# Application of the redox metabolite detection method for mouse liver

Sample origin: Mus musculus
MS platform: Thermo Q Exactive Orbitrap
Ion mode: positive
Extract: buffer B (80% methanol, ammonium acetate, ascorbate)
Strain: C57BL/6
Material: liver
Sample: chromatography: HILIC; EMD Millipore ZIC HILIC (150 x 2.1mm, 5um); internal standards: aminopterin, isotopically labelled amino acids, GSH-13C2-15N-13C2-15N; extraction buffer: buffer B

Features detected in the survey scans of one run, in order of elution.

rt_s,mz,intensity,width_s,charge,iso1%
569,142.123,4.7e4,46,-,-
569,70.794,4.1e4,13,-,-
569,298.347,3.9e4,13,-,-
570,245.059,1.9e5,15,-,-
570,519.179,1.9e5,15,-,-
570,380.112,1.6e5,12,-,-
570,386.067,1.5e5,16,-,-
570,76.020,1.3e5,16,-,-
570,116.016,1.0e5,15,-,-
570,639.122,7.1e4,16,-,-
570,345.126,6.4e4,16,-,-
570,99.055,5.9e4,19,-,-
570,684.202,5.3e4,13,-,-
570,117.066,3.4e4,6,-,-
572,288.119,2.0e5,18,-,-
572,310.056,1.5e5,21,-,-
572,276.119,1.3e5,13,-,-
572,77.022,1.3e5,18,-,-
572,219.097,9.5e4,16,-,-
572,492.126,8.7e4,15,-,-
572,290.070,8.0e4,18,-,-
572,475.127,7.7e4,15,-,-
572,347.155,7.5e4,10,-,-
572,333.072,6.2e4,15,-,-
572,902.241,5.0e4,6,-,-
572,501.142,4.4e4,9,-,-
572,477.398,3.8e4,12,-,-
572,225.196,3.6e4,21,-,-
572,240.142,2.9e4,7,-,-
573,106.050,2.7e5,7,-,-
573,291.064,1.9e5,16,-,-
573,142.032,1.6e5,15,-,-
573,290.080,1.4e5,18,-,-
573,366.144,1.0e5,18,-,-
573,618.142,6.6e4,13,-,-
573,387.064,6.0e4,15,-,-
573,329.192,5.3e4,22,-,-
573,157.134,4.8e4,54,-,-
573,70.794,4.3e4,13,-,-
573,633.106,3.2e4,13,-,-
